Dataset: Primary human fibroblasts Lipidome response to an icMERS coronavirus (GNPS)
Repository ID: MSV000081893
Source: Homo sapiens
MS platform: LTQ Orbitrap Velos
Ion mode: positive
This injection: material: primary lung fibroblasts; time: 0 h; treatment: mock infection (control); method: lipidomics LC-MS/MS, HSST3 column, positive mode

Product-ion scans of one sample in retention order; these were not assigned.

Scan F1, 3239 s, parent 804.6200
184.032	15
605.664	14
612.686	6
619.610	7
621.686	20
649.780	5
663.617	32
681.549	4
744.917	5
745.610	100
746.844	5
761.524	74
786.765	7
787.723	4

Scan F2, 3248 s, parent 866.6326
478.462	4
479.464	4
504.538	3
610.956	8
611.607	25
681.704	100
725.725	13
735.739	3
749.693	5
806.831	3
808.757	8
834.785	5
848.750	14
849.797	4

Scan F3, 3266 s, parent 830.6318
146.981	60
179.982	2
184.073	31
246.088	5
247.092	3
341.304	5
487.220	3
625.517	18
647.499	100
771.490	13

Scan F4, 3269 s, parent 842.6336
227.175	3
255.213	3
576.649	7
587.835	4
655.709	11
656.763	16
657.658	100
658.537	4
701.602	89
702.445	4
783.552	16
784.766	13
810.665	3
824.850	10

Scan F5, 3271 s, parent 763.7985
164.007	2
184.073	100
185.076	18
186.077	6
382.402	98
387.286	3
388.291	6
578.520	7
601.519	2
623.488	2

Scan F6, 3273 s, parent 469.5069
139.073	11
151.190	11
186.898	10
198.222	10
235.009	13
257.881	12
275.840	11
293.725	11
306.967	10
329.171	100
451.470	23

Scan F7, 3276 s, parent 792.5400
184.035	21
264.274	2
606.634	2
607.623	14
612.670	4
651.591	100
652.336	4

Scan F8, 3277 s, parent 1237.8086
637.010	27
773.623	43
827.856	22
830.615	37
884.555	31
886.606	41
939.811	54
940.685	65
942.653	100
974.916	20
995.688	46
996.687	91
1182.076	27
1220.197	93

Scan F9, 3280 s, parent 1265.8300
309.361	100
310.377	35
312.096	16
335.377	13
614.536	11
676.625	11
777.859	13
810.689	9
851.946	8
1242.693	18
1247.901	10
1249.074	17
1260.328	11
1265.847	41

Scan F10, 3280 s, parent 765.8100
184.049	100
264.284	8
382.440	22
383.441	46
384.435	20
526.384	12
580.603	6
586.636	12
588.695	4
604.725	4
624.580	19
625.689	20
667.558	8
722.601	4

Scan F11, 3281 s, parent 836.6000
184.048	69
185.034	19
186.078	4
227.187	45
255.234	44
283.260	55
311.299	100
649.608	3
651.619	38
678.649	4
749.689	2
777.712	3
818.849	4
819.807	4

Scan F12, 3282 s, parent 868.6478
262.144	18
612.660	29
613.669	54
627.712	36
682.788	17
683.661	99
727.671	100
808.659	30
809.695	52
810.771	38
819.808	18
836.780	30
850.796	64
851.846	38

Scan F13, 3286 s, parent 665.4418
184.099	21
379.457	7
535.574	8
605.738	11
607.602	27
608.481	32
609.470	100
618.738	8
629.821	14
630.770	28
632.785	8
646.688	46
647.685	98
648.648	35

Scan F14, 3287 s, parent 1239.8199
309.316	100
409.408	26
603.187	36
604.364	24
819.878	25
998.511	31
1064.173	30
1072.124	34
1089.828	23
1174.769	34
1207.942	64
1210.651	34
1222.185	99
1231.159	37

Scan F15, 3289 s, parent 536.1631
147.065	5
149.044	55
167.055	14
221.084	12
223.063	10
225.042	4
239.094	6
281.050	68
299.061	100
326.965	6
341.017	10
344.975	21
359.028	16
415.035	48

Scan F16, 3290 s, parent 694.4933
146.981	3
184.073	100
185.076	22
186.077	9
570.520	11
582.340	3
638.403	3

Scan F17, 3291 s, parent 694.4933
184.023	100
185.036	26
186.005	3
570.569	56
579.679	3
607.416	8
634.668	3
636.689	6
637.484	23
638.462	19
662.668	4
675.789	8
676.654	13
677.691	9

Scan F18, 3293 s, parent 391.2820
71.102	15
113.088	40
148.985	95
167.006	23
251.072	3
261.145	12
279.147	100
279.816	5
292.319	7
293.336	4
373.406	11

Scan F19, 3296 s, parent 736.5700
184.073	100
185.076	26
186.077	11
736.574	4

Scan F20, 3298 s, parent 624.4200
221.119	10
295.172	10
392.481	7
536.588	16
564.556	15
566.667	23
567.678	29
568.553	39
588.837	10
589.679	16
592.606	10
606.638	100
607.615	33
615.775	7

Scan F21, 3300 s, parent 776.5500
93.070	3
120.966	3
164.008	4
184.073	100
185.076	27
186.077	30
187.080	6
293.302	3
385.272	8
386.276	15
387.278	11
390.276	4
391.279	3
635.499	11

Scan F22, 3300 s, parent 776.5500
184.088	14
185.095	5
186.070	4
385.355	16
386.365	33
387.358	21
390.353	77
391.341	100
392.344	51
591.620	9
635.614	8
733.586	5
757.681	6
758.657	38

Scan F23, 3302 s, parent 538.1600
149.044	100
151.041	25
268.299	27
281.050	59
282.051	27
282.278	31
283.047	72
299.061	86
300.061	44
301.058	100
310.309	33
346.973	34
417.033	59
520.547	26

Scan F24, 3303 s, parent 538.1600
281.106	7
282.143	5
283.106	11
504.247	3
505.198	34
519.837	5
521.116	100

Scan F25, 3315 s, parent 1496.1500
734.715	81
735.701	88
736.695	24
748.710	12
749.737	14
760.734	85
761.703	100
762.679	26
774.720	10
775.718	15
918.759	5
944.777	6
1436.174	8
1437.205	5

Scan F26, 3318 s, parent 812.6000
184.016	100
184.991	26
186.016	9
207.996	3
605.730	3
627.584	12
725.652	4
753.577	3

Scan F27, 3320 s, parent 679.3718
305.326	5
321.999	11
323.329	26
511.295	4
567.375	26
623.440	100
624.360	2
661.573	9
662.418	19

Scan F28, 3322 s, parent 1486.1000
599.767	7
661.336	9
692.677	7
718.749	56
756.719	14
760.717	39
761.688	100
762.752	51
768.655	51
782.708	8
783.631	7
951.669	7
1246.291	7
1427.496	7

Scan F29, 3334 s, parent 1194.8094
563.316	19
619.398	27
675.455	46
729.285	75
731.543	52
784.018	4
785.319	100
787.509	12
840.846	27
841.525	75
843.662	14
897.407	50
899.692	10
953.449	17

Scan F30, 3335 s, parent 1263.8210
394.650	13
504.472	12
782.771	8
793.912	13
939.722	8
956.958	21
971.126	17
971.940	50
973.070	100
1015.180	19
1050.155	9
1232.496	13
1245.996	16
1246.991	18

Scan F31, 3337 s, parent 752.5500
362.400	20
363.330	17
364.338	88
365.321	92
366.303	52
387.323	25
388.372	46
389.378	37
390.344	48
391.329	68
392.343	47
611.704	16
693.620	19
734.660	100

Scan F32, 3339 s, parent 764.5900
125.000	4
184.073	100
185.077	42
186.077	44
187.081	11

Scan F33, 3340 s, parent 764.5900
184.011	100
185.039	45
186.062	41
187.040	11
623.540	5
705.571	3
721.635	7
746.665	3

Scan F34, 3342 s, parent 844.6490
184.055	10
504.497	4
589.667	6
603.718	5
625.650	4
659.662	23
661.788	5
703.680	100
723.680	5
784.607	14
785.709	48
786.687	13
812.836	7
826.710	15

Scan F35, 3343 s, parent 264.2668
82.101	6
112.110	2
122.985	3
132.121	100
135.082	2
165.177	2
168.016	2
200.250	3
222.138	4
246.253	10
247.187	13

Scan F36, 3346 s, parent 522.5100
257.287	3
264.271	34
265.284	67
266.254	34
266.998	3
282.283	5
283.285	9
284.280	5
491.599	3
492.555	17
502.558	3
504.562	100
505.182	5

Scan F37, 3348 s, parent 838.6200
183.994	100
185.011	29
185.984	10
262.105	4
478.456	4
583.633	3
627.621	2
653.607	74
740.554	3
779.676	3
791.698	2
820.691	4

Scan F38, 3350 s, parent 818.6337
184.052	68
255.237	34
281.272	4
283.317	4
309.273	38
343.972	4
506.369	4
633.721	13
677.677	83
747.605	4
759.643	13
760.771	100
761.647	7
800.988	7

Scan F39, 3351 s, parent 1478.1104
716.766	4
717.830	9
718.696	98
732.735	9
734.785	4
744.777	5
760.702	100
761.769	9
762.757	4
774.714	12
943.844	11
1187.025	4
1419.390	5

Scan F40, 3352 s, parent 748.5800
184.047	100
185.059	4
364.237	53
364.869	3
385.291	23
705.624	3
730.609	13

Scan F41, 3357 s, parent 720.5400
184.018	37
185.011	5
577.605	11
578.622	27
579.573	100
580.489	2

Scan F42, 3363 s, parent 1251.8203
311.300	36
356.376	44
599.118	41
606.480	33
625.338	33
627.764	45
636.785	37
653.509	39
786.525	100
944.887	82
969.464	38
1179.685	39
1192.124	40
1234.687	33

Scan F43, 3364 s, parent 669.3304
277.319	12
295.293	100
295.992	4
340.017	33
649.985	2
650.799	6
651.722	18
652.371	93

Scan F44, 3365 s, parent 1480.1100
378.382	8
577.703	55
718.594	63
719.714	58
720.736	59
732.786	9
734.815	19
760.695	96
761.753	100
762.671	79
775.839	10
776.800	8
954.788	9
1421.369	11

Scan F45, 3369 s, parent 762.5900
184.089	100
185.075	26
186.045	10
378.335	5
385.336	2

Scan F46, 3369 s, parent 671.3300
277.310	8
279.322	3
295.279	47
296.315	16
297.359	20
340.092	7
341.062	5
342.058	12
619.960	2
651.590	2
652.831	10
654.288	100

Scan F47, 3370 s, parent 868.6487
479.427	13
480.363	8
482.389	12
504.442	20
612.733	16
613.615	52
627.673	10
683.660	100
727.739	11
808.676	20
809.588	12
810.655	45
836.775	9
850.680	55

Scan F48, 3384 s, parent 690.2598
95.085	5
109.101	6
121.101	3
135.115	3
184.073	100
308.294	4
312.259	4
325.272	8
326.276	20
327.279	9
339.287	10
340.291	21
341.294	14
549.533	6

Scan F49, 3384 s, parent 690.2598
184.044	22
325.342	19
326.295	23
339.308	22
340.301	32
350.255	87
351.270	95
364.299	90
365.308	100
379.389	17
549.659	65
633.586	24
671.652	86
672.648	32

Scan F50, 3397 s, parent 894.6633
506.439	21
591.668	19
639.664	84
649.640	20
709.797	71
753.728	24
762.802	41
763.775	100
773.804	28
810.684	19
836.762	75
858.684	19
862.932	24
876.814	84

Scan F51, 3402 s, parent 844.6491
167.028	7
184.072	100
187.034	7
226.006	7
281.247	21
283.262	18
283.312	7
309.275	16
362.055	8
383.290	8
443.261	8
445.773	8
534.569	7
747.691	7

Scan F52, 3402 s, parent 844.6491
281.334	10
307.367	4
309.361	11
588.823	8
589.835	14
591.816	4
659.751	57
703.751	20
785.686	15
786.730	100
799.227	6
809.033	6
826.852	8
827.705	7

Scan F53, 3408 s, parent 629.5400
203.193	4
204.185	3
269.302	4
270.258	5
271.252	3
341.375	52
342.353	100
343.347	62
344.324	2
396.461	3
611.689	8

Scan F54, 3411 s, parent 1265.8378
603.814	49
634.844	41
641.282	43
661.671	60
683.621	36
958.072	51
958.812	79
966.518	73
1117.837	75
1190.495	61
1207.064	60
1223.127	36
1234.149	68
1247.859	100

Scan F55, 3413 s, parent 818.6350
184.099	58
563.619	9
633.675	100
634.471	4
675.825	3
677.658	73
695.679	4
758.965	3
759.665	18
760.789	13
775.716	20
782.796	4
800.735	43
801.704	4

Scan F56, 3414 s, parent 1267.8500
311.324	19
499.378	33
599.580	17
676.369	26
808.281	22
923.290	20
943.811	29
1068.069	35
1181.667	17
1198.133	31
1203.895	18
1221.718	24
1235.812	21
1250.056	100

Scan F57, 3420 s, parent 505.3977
221.068	6
235.261	9
253.220	6
266.253	12
267.184	9
281.217	9
365.340	7
393.340	12
447.453	10
449.482	11
469.502	14
487.495	100
488.507	10
496.974	9

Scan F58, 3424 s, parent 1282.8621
646.664	38
648.496	35
718.721	28
808.966	37
834.706	40
991.983	49
998.684	37
1079.744	27
1125.094	29
1156.861	32
1209.074	30
1250.830	34
1265.059	100
1265.877	35

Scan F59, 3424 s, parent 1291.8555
700.409	3
804.621	3
907.951	4
952.940	4
996.911	4
997.844	19
998.951	53
999.882	76
1000.904	100
1001.633	4
1002.693	3
1088.647	3
1247.088	3
1274.031	14

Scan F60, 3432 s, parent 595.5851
535.760	3
537.613	100
538.708	2
539.608	3
563.686	3
576.762	6
577.672	29
578.725	10

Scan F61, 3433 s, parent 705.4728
124.999	4
184.073	100
185.076	9
227.200	16
228.203	7
255.231	5
283.262	4
284.265	2
311.293	14
312.296	11
593.336	2

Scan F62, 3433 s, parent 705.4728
184.088	97
185.063	9
227.245	64
228.255	10
255.242	17
283.286	24
311.355	100
312.344	25
564.640	10
647.712	8
649.642	15
686.769	25
687.711	37
688.733	9

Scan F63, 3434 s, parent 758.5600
184.023	100
281.052	4
429.162	2
503.170	4
603.619	11
617.621	17
698.626	3
699.622	3
740.806	4

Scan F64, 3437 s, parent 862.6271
183.978	100
256.096	3
605.625	10
606.614	23
607.625	58
677.705	3
745.683	3
803.697	5
844.893	4
845.886	2

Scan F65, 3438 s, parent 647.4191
479.232	7
535.291	50
535.362	7
591.357	100
647.421	88

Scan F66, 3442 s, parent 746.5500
184.035	100
185.037	12
186.029	3
280.288	2
505.440	4
506.476	2
603.624	8
604.690	16
605.630	94

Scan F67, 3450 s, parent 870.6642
95.085	8
105.031	3
109.100	5
119.085	4
121.101	3
124.997	3
184.073	100
246.088	10
262.083	3
266.078	3
307.262	53
309.278	84
687.524	5
729.576	4

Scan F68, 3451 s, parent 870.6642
184.088	12
307.217	30
309.225	73
614.766	10
615.688	14
685.606	100
729.667	74
807.613	11
810.622	14
811.684	41
812.811	30
838.841	14
852.677	46
853.762	23

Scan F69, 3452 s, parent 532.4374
234.217	3
291.320	3
332.340	3
345.397	3
346.283	4
406.479	4
462.482	3
473.575	3
476.581	4
496.655	2
497.557	2
513.576	5
514.568	49
515.479	100

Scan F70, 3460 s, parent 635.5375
307.340	22
523.402	10
579.437	100
580.369	3
600.634	3
617.041	3
617.697	8
618.594	10

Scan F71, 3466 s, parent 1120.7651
309.270	97
337.296	100
353.355	5
381.469	8
423.359	5
441.408	5
469.570	6
631.767	6
632.817	5
634.705	7
1060.925	6
1088.778	8
1103.005	16
1104.037	10

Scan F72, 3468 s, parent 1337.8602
606.520	79
646.626	74
761.669	50
768.729	58
771.913	68
872.492	54
999.889	54
1013.994	49
1056.042	53
1085.974	95
1237.156	69
1280.038	96
1283.826	71
1319.907	100

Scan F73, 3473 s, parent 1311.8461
568.707	18
679.758	15
744.787	58
745.445	9
746.828	100
825.997	16
965.919	9
971.280	16
971.951	12
1021.168	19
1056.068	33
1154.019	15
1241.076	9
1294.164	60

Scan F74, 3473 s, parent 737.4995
102.091	3
116.107	7
123.116	18
146.981	10
184.073	44
185.077	14
186.077	11
311.294	9
328.319	2
368.351	100
394.367	4
591.536	3

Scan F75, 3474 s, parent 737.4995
184.028	13
185.099	6
186.070	3
340.292	3
368.387	100
394.423	3
450.476	3
613.609	29
639.691	4
679.669	3
690.731	7
702.622	3
719.548	15
720.652	7

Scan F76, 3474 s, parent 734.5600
184.015	100
184.908	6
294.287	7
591.619	7
592.622	27
593.600	58
716.720	3

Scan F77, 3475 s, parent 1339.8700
713.406	16
774.806	100
775.738	21
786.706	16
800.820	23
816.429	19
947.091	19
1209.960	22
1279.899	17
1282.246	23
1305.172	18
1308.142	29
1322.031	72
1331.349	16

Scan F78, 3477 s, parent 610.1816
149.044	17
167.055	5
221.084	27
239.094	15
266.998	5
281.050	14
285.009	27
299.061	21
344.976	5
355.069	100
400.984	12
415.035	11
418.994	7
489.054	3

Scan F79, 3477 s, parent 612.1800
149.044	24
221.084	30
223.080	12
239.094	17
281.050	13
285.009	25
287.006	19
299.061	20
301.058	15
355.069	66
356.069	41
357.066	100
402.981	14
417.034	13

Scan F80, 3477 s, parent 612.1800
221.086	5
223.161	2
267.029	2
281.091	4
282.138	2
283.109	5
355.143	58
356.147	44
357.132	100
371.152	3
372.131	2
373.123	5
579.215	8
595.177	6

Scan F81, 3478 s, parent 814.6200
184.016	100
185.010	25
186.005	10
629.619	8
634.796	3
755.438	7
771.526	14
796.859	2

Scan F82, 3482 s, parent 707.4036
184.023	23
321.993	32
333.339	28
351.319	100
352.017	4
366.358	2
564.658	4
565.619	15
566.590	9
651.510	2
688.896	11
690.287	62

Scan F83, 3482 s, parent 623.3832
399.134	3
455.196	25
511.259	100
567.321	28
623.383	3

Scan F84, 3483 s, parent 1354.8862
287.250	26
771.946	58
786.864	62
787.776	61
788.581	25
934.666	30
1149.905	27
1151.803	43
1233.907	36
1279.596	33
1295.272	39
1297.197	22
1310.903	48
1336.242	100

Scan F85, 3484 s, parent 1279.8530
612.819	58
625.309	46
642.667	42
653.359	85
654.381	42
689.776	60
991.472	81
1117.968	100
1216.158	46
1239.648	43
1244.337	42
1248.050	45
1262.197	45
1270.396	81

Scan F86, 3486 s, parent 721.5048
184.087	100
185.099	19
186.156	2
598.729	4
663.526	20
705.645	4

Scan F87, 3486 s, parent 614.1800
149.044	23
221.084	21
223.080	23
239.094	12
241.091	13
283.047	12
285.008	12
287.006	28
301.058	23
355.069	22
356.069	28
357.066	100
358.066	50
359.064	63

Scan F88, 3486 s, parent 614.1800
221.047	3
223.097	4
283.158	6
355.105	19
356.119	30
357.113	100
358.099	49
359.127	73
373.121	6
374.155	3
375.162	3
580.216	3
581.193	12
597.070	8

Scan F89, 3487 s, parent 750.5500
184.032	21
185.046	7
359.296	8
361.329	11
364.310	45
387.324	22
390.322	42
392.346	37
412.275	10
609.728	10
663.536	15
707.568	100
708.568	21
732.661	25

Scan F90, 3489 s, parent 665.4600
552.409	6
553.397	13
608.478	28
609.440	100
610.194	5

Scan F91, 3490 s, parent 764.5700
102.127	18
124.999	4
184.073	100
185.076	23
186.077	10
